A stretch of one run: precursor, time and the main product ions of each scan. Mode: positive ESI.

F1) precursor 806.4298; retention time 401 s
Mass, norm. int. [%]
560.3356, 100
341.3041, 73
561.3381, 30
542.3210, 19
590.3433, 17
152.0696, 16
220.0329, 12
342.3066, 12
608.3585, 10
294.0732, 10
806.4304, 10
562.3356, 9
644.0097, 7
140.0659, 6
482.3154, 6
770.4165, 5
591.3449, 5
122.0581, 5

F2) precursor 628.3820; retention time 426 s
Mass, norm. int. [%]
341.3048, 100
574.3497, 45
342.3083, 25
154.0857, 22
234.0515, 20
136.0747, 19
556.3401, 16
575.3528, 16
172.0961, 15
308.0895, 10
557.3456, 6
190.1048, 5
325.2322, 5
576.3557, 3
343.3152, 3
155.0872, 2

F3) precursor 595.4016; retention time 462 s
Mass, norm. int. [%]
317.1798, 100
335.1891, 94
336.1931, 27
318.1789, 21
509.2821, 6
365.1045, 5
319.1805, 4

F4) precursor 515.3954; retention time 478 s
Mass, norm. int. [%]
350.2570, 100
231.1428, 67
350.7591, 56
331.2149, 50
387.2405, 35
223.0502, 27
112.0276, 23
313.2025, 21
240.1449, 12
388.2469, 11
149.0102, 11
131.0015, 10
351.2578, 10
405.2585, 7
167.0214, 7
295.1921, 7
332.2233, 6
313.2752, 6

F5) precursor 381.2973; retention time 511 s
Mass, norm. int. [%]
381.2986, 100
189.0062, 18
174.9908, 17
185.0087, 14
169.0246, 11
199.0232, 9
132.9955, 9
190.9997, 8
203.0165, 8
176.9856, 7
153.0229, 7
171.0036, 7
157.0163, 7
183.0462, 7
130.9979, 7
199.0010, 7
140.9964, 6
187.0122, 6

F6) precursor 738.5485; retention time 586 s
Mass, norm. int. [%]
738.5511, 100
342.7751, 2

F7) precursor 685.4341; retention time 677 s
Mass, norm. int. [%]
685.4343, 100

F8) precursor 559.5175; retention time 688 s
Mass, norm. int. [%]
559.5175, 100

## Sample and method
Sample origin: Homo sapiens
MS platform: maXis
Study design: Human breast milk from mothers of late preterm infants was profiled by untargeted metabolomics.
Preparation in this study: Milk extracted with ethanol; C18 reversed-phase UPLC on a Bruker maXis Impact, positive mode LC-MS/MS.
Sample: clinical group: healthy; material: breast milk; extract: ethanol; method: C18 RP-UPLC, positive mode, Bruker maXis Impact
